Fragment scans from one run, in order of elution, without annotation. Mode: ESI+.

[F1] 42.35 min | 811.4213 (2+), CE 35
strong (>30%): 680.5069 736.5925
medium (5-30%): 665.7654 666.4472 679.8710 722.3500 722.9544 737.4965 788.1221 788.9683 793.1240 794.1928 801.6592 1065.4197 1164.5122 1165.5557 1221.5763
weak (<5%): 727.7237 994.4821 1066.4019 1166.5398 1222.5703

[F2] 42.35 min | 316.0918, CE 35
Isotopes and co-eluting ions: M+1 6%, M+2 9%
strong (>30%): 259.1004 261.0396 288.3237 298.2164
medium (5-30%): 108.9884 133.8296 135.1724 185.0630 195.1440 203.1472 205.9260 211.2244 212.2261 223.1771 233.1181 235.2207 236.8991 250.2711 255.2696 265.0983 269.7854 273.2877 274.1499 279.0300 282.2783 286.1238 307.0243 308.3580
weak (<5%): 123.1185 131.0831 197.1468 229.1530 238.0559 275.0292

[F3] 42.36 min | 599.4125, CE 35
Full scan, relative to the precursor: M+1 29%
strong (>30%): 221.1807 391.3297 507.3929 581.3813
medium (5-30%): 203.1530 209.2503 211.1816 247.2751 281.2144 299.3440 301.2349 327.2526 365.3068 373.3199 419.3461 427.3702 441.3076 453.4363 525.4097 563.4397
weak (<5%): 183.2217 191.1043 233.2544 235.2110 261.3032 273.2667 277.2632 341.3830 347.1462 359.2788 387.1306 389.3115 401.3675 413.2692 506.7786 543.3859

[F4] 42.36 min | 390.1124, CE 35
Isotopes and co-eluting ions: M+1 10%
strong (>30%): 164.1631 308.0212 371.2065 372.3662 375.1928 376.0838
medium (5-30%): 137.0641 146.0925 177.1656 183.1814 224.2600 251.0311 264.1665 268.8735 276.2520 282.2492 291.3128 301.2183 309.0873 319.3446 322.1736 334.0263 336.6619 343.7997 345.4133 348.2055 349.3630 353.3412 361.9762 363.0508 365.8741 366.6920 367.8149 373.1704 373.9794
weak (<5%): 241.0254

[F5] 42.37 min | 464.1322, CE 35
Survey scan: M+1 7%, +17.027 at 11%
strong (>30%): 195.0133 209.0419 324.3706 427.8850 445.3046 446.2146
medium (5-30%): 133.1564 193.0811 194.0310 196.1981 197.1563 207.0690 210.0948 226.1408 267.1069 268.0958 288.7303 296.2594 330.2622 342.6793 351.0526 357.2377 372.0495 377.1926 385.0274 398.3301 405.4394 407.7862 418.1220 422.4925 423.1723 430.3045 436.4441 439.0435 444.4700 449.4712

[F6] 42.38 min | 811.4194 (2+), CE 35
strong (>30%): 680.5121 736.5959
medium (5-30%): 666.0585 679.8195 722.6599 737.4844 788.1260 793.7458 801.7280 1065.4532 1164.5139 1165.5082 1221.5496
weak (<5%): 308.1555 727.7471 788.8989 994.5424 1066.4747 1166.6534 1222.4771

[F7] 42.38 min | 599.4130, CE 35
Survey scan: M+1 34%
strong (>30%): 221.1036 507.2877 581.3890
medium (5-30%): 203.2339 207.2301 247.0539 287.3182 299.2590 365.2149 373.2987 391.3215 419.4309 427.3568 441.4047 525.4435 543.2762 563.4219
weak (<5%): 181.1736 183.2160 209.1290 211.1129 233.2268 239.1994 251.2968 261.1770 281.2617 301.1966 327.3124 335.1987 347.3207 359.2610 364.0867 387.3851 389.2228 401.4031 413.3758

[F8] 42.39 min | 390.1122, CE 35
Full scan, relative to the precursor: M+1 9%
strong (>30%): 164.0891 165.1895 307.9886 346.0709 347.1574 348.1948 371.1870 372.3105 375.0189 376.1477
medium (5-30%): 137.0684 170.9626 208.2244 209.0008 209.9928 251.2540 268.8604 274.1886 275.9492 288.2609 293.2874 307.3056 317.1483 322.1298 329.7194 330.3477 332.9688 334.0355 336.2601 349.2158 354.6663 361.1883 362.2567 373.7405 379.9940 380.8302

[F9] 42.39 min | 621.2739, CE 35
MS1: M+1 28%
strong (>30%): 561.2923
medium (5-30%): 533.3143 562.2820 589.1984 593.2864 594.4159

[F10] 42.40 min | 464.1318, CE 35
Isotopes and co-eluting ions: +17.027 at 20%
strong (>30%): 195.0653 196.2025 208.1602 441.2304 445.4020 446.3959
medium (5-30%): 192.1165 207.0098 209.1961 210.2335 210.9904 251.1819 267.1773 269.1206 313.1810 322.8259 344.1458 379.3046 383.1892 415.3129 417.5041 418.2793 420.9910 422.9446 424.3423 425.6957 427.4723 428.9394 429.9913 432.2776 434.4792 444.1142 449.9539 455.1944 455.9598 456.7675

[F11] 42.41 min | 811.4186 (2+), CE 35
strong (>30%): 680.1233 736.2927 737.0341 788.1283
medium (5-30%): 666.1143 666.9613 680.9213 722.6578 727.7112 738.0094 789.0085 793.2253 794.1171 801.7115 994.5234 1065.4879 1066.4865 1164.5580 1165.5929 1166.6221 1221.5015 1222.5050
weak (<5%): 308.2388 439.2567 456.2047 538.3584 723.4875 728.4503 802.5205 995.5753

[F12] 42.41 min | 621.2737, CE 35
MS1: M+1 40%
strong (>30%): 561.2575
medium (5-30%): 562.2226 589.2941 593.2819 594.3748
weak (<5%): 533.2642

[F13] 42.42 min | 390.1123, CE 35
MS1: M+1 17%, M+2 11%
strong (>30%): 308.0192 343.7042 347.1980 372.2542 374.3451 375.1917
medium (5-30%): 149.1711 165.0513 178.1815 180.0551 223.1738 251.2704 254.0276 256.0690 259.2187 269.3041 303.2324 317.2146 318.6774 321.9113 327.7683 330.3216 333.7928 344.7586 348.2025 349.2644 351.0005 361.3786 362.2648 363.0484 365.0574 366.2258 371.2609 376.0852 380.9254 388.4567

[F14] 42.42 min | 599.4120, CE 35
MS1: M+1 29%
strong (>30%): 221.2350 391.3420 507.3621 581.3622
medium (5-30%): 183.2022 203.1878 207.1160 209.1202 235.2584 247.2221 261.1819 287.2850 299.2678 327.2300 339.4018 355.3656 359.3278 365.2573 373.2476 387.3278 401.3207 413.3743 419.3801 427.3491 431.3757 525.4077 543.4991 563.3980
weak (<5%): 189.1377 211.2088 289.2858 301.1341 335.1455 347.3147 379.3028 453.3229

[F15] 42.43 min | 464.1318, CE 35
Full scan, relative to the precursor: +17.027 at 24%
strong (>30%): 195.1002 208.2404 209.0700 267.1271 324.3020 445.3448 446.3569
medium (5-30%): 178.1472 194.1234 211.0622 227.2052 228.7806 285.7295 293.2266 325.1249 327.3141 338.9622 350.1938 379.2666 382.7476 385.3648 390.3275 395.1252 414.3126 417.7742 422.7027 427.0591 428.1462 431.4735 432.1921 436.2885 443.3732 447.4776 449.8958 454.7774 455.5297

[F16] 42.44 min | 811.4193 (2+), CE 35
strong (>30%): 680.0966 736.5825
medium (5-30%): 666.0466 680.9701 722.7209 727.6708 737.5206 788.1154 793.1786 801.7222 1065.4895 1164.5704 1165.6248 1221.5895
weak (<5%): 308.3215 788.9636 794.0505 994.4658 1066.4944 1222.6392

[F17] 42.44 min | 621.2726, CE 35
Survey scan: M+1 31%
strong (>30%): 561.2587
medium (5-30%): 562.2394 589.2637 593.2667 594.3156
weak (<5%): 533.3326

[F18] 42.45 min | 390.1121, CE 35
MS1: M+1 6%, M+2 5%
strong (>30%): 164.0561 164.9343 307.9063 347.0169 372.4000 375.1651
medium (5-30%): 137.1185 176.1867 239.8615 249.1786 251.1504 261.2399 269.0023 289.8940 298.1355 317.3826 321.9769 326.1298 326.7792 330.3081 331.0996 337.2032 344.2073 347.9262 354.1278 359.1680 362.3230 363.1047 364.2312 365.0487 368.1980 370.0763 374.0579 376.0799 380.1309 381.1127

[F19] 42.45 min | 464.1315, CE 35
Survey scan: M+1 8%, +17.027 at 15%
strong (>30%): 192.9693 195.0952 209.1693 267.1043 268.1812 324.3751 325.2042 418.2803 445.1552 446.0413
medium (5-30%): 192.1638 197.1784 207.0272 211.0086 212.0094 226.9104 285.1600 289.1967 296.8702 305.2817 306.0565 352.4140 375.2223 378.0781 382.6677 384.3425 405.2542 417.3064 423.4370 427.2762 441.0387 442.7246 447.0120 447.9109 450.2292 451.1275

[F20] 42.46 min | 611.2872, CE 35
strong (>30%): 397.2473 398.2206 448.1882 449.1877 578.2598
medium (5-30%): 195.1687 196.1359 236.1719 365.2461 366.2371 369.1926 399.2154 436.2538 437.1982 450.1813 579.2963 593.2121
weak (<5%): 237.2327 368.1666 592.2698

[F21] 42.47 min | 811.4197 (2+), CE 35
strong (>30%): 680.0856 736.6046
medium (5-30%): 665.8340 666.4897 680.9904 722.3691 723.0817 737.4832 787.8248 788.5903 793.1668 794.0712 801.7482 1065.5425 1164.5417 1165.5800 1221.5389
weak (<5%): 727.6685 994.4772 1066.6013 1166.6797 1222.5140

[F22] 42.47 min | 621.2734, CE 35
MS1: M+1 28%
strong (>30%): 561.2900
medium (5-30%): 562.2713 589.1785 593.3226 594.3151
weak (<5%): 533.3227

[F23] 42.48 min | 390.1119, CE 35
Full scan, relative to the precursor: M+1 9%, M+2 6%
strong (>30%): 165.0632 307.9581 347.2680 348.3329 372.4405 373.8106 375.1129 376.2710
medium (5-30%): 137.1181 163.0526 164.0000 178.1409 193.1145 217.1059 253.1591 269.1907 276.1893 295.2487 297.7722 299.9551 301.2202 303.2267 319.3878 322.0015 326.1699 329.8515 332.9802 335.1324 343.0715 346.2303 358.2821 361.3889 365.8481 366.8106 369.4101 382.3473

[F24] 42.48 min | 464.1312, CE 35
strong (>30%): 193.1592 209.2497 324.1702 325.1202 427.3488 445.4657 446.3641 447.6576
medium (5-30%): 192.0529 194.1352 195.0404 210.1131 211.1204 241.0387 250.1591 267.2549 277.3330 303.2021 373.7804 404.1447 406.1481 415.6769 418.1807 420.2915 421.1588 425.4610 430.9326 431.7395 433.3837 435.6741 436.4998 438.3817 440.9828 448.8110 449.4638 454.8871

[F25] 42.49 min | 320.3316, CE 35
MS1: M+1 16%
strong (>30%): 237.0060 279.0544 302.2848 310.8427
medium (5-30%): 214.1086 247.1439 265.1279 273.0896 274.0565 277.0746 278.0362 280.0681 288.8973 290.3037 292.0660 293.0334 295.0192 296.8268 303.1826 304.1641 304.9876 312.7751 317.0164
weak (<5%): 179.2198 209.1082 223.2787 244.2321 249.2530 250.1613 260.1486 264.0793 269.0567 275.0402 284.2006

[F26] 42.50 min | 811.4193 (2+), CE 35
strong (>30%): 680.0840 736.3005 737.0753
medium (5-30%): 666.0347 667.0132 681.0586 722.6602 727.9868 788.0563 789.0439 793.1185 793.9428 801.7319 1065.4788 1066.5480 1164.5771 1165.5798 1221.5150 1222.6047
weak (<5%): 308.2770 439.2947 723.5692 994.3618 995.4103 1166.6938

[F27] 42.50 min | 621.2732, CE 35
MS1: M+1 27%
strong (>30%): 561.2896
medium (5-30%): 562.2626 589.3331 593.2536 594.3547
weak (<5%): 533.2742

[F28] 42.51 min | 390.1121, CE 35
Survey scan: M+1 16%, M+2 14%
strong (>30%): 137.1509 165.1474 307.9749 319.2102 347.2001 348.1727 372.3826 375.2189 376.1428
medium (5-30%): 182.9314 251.1837 255.0833 262.8155 269.1858 273.1660 282.2540 283.2621 301.1952 309.1552 314.2880 322.3102 331.7192 334.0715 337.8698 341.0470 346.0582 349.0734 354.0613 358.3039 360.9061 361.9260 366.3798 368.3416 371.4516 373.1469 374.2072

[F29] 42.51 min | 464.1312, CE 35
strong (>30%): 192.9240 194.8689 208.2251 209.1277 267.1329 445.2340 446.3510
medium (5-30%): 210.0125 211.0161 213.0503 226.1507 227.0056 258.8946 268.9342 284.7313 307.8179 314.7466 372.2995 382.1826 399.7918 403.4354 409.1308 418.2401 419.3193 420.3056 421.4940 422.8796 428.1932 429.1803 432.2242 435.2392 441.0410 449.0429 456.7131 457.4187 462.2616

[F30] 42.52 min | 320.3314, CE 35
strong (>30%): 214.1203 279.0258 302.2026
medium (5-30%): 181.2109 213.1886 233.1348 237.0496 249.7771 255.0912 260.0343 276.9541 278.0649 279.9836 296.9845 303.1536 303.8763 305.7050 308.9755 316.9949 317.8849
weak (<5%): 152.0757 176.1781 239.2000 251.2448 264.2064 275.2516 293.2170 297.9372 304.7476

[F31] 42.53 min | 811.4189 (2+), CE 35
strong (>30%): 680.1020 736.5783
medium (5-30%): 665.8394 666.5080 681.0892 722.3591 723.0801 737.4643 787.8563 788.6078 793.1953 801.7957 1065.4883 1164.5088 1165.5062 1221.5645
weak (<5%): 727.6866 794.0656 1066.4572 1166.5734 1222.5468

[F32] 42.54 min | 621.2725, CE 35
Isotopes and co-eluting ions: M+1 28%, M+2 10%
strong (>30%): 561.2988
medium (5-30%): 562.2896 589.2606 593.2864 594.3028
weak (<5%): 533.2267

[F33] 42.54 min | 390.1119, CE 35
strong (>30%): 165.1182 307.8676 321.8674 347.1788 371.3286 372.3838 375.0299 380.8205
medium (5-30%): 137.0147 139.1253 164.1595 180.2336 260.1375 269.1807 270.2477 283.3106 284.3268 308.6809 311.9515 317.1468 318.1691 319.3229 324.2286 328.8573 331.0289 332.3825 335.1865 348.2961 349.3799 353.2024 354.1226 359.3558 361.8221 363.2056 368.2685 376.0680

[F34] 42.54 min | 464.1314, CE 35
strong (>30%): 193.0517 194.1413 195.1345 209.0877 210.0598 267.1255 324.4030 444.9996 445.9468 454.4695
medium (5-30%): 180.1729 188.1376 211.0193 241.1364 268.1315 279.6941 288.0999 315.2341 325.1404 337.3241 371.8013 383.3539 391.8653 395.1041 399.2393 400.1359 405.7967 414.2053 420.0608 428.0509 432.2609 433.0233 440.8285 446.6512 448.9254 464.1313

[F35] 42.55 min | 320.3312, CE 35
strong (>30%): 214.0699 279.0732 302.2883
medium (5-30%): 181.2263 205.9567 237.0279 262.9910 275.2596 280.0841 296.9641 305.0488 310.7258 316.9276
weak (<5%): 264.1784

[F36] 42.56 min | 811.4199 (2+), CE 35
strong (>30%): 736.6164
medium (5-30%): 666.1168 679.7652 680.5329 722.5884 737.5659 788.0910 793.7136 1065.5138 1164.5333 1165.5671 1221.4517
weak (<5%): 728.1753 789.0947 792.8253 801.4483 994.4412 1066.5276 1222.5797

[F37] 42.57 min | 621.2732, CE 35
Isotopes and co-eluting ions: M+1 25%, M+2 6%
strong (>30%): 561.2520
medium (5-30%): 533.2809 562.2815 589.2020 593.2943
weak (<5%): 594.2918

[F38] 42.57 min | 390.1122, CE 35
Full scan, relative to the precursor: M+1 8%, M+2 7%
strong (>30%): 307.9677 319.3823 347.2349 348.2388 360.4357 372.3940 375.1104 376.1708 380.7220
medium (5-30%): 138.0692 147.1792 165.2037 179.2223 224.1447 251.1469 252.0278 269.0900 282.2824 283.1398 284.1709 308.8483 310.1491 322.1433 324.3494 329.0864 331.3904 338.0836 343.0656 346.2761 349.1807 353.1336 362.2186 365.3543 368.7849 374.2038 381.4111

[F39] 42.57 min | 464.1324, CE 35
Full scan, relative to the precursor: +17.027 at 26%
strong (>30%): 195.1912 209.1848 267.1319 268.1018 325.0043 383.0091 428.3389 431.9983 441.2895 445.2556 446.2264
medium (5-30%): 148.9936 181.2179 211.0364 234.9904 238.0971 249.0682 269.2497 307.1510 324.3191 351.9307 365.1890 391.9927 400.1128 402.0724 406.2566 414.8299 418.3779 424.2058 425.3738 426.2072 429.4993 431.2995 449.4551 455.1880 461.1784

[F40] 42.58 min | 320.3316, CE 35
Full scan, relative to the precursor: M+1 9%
strong (>30%): 214.0842
medium (5-30%): 222.0111 237.0702 279.0726 280.0229 296.8161 302.2276 305.2208
weak (<5%): 254.7910

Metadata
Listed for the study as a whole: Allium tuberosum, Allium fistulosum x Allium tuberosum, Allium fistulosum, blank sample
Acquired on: LTQ-FT (Thermo Fisher Scientific)
Sample: organism: Allium fistulosum x Allium tuberosum; tissue: leaf; cultivar: Nakamidori
Data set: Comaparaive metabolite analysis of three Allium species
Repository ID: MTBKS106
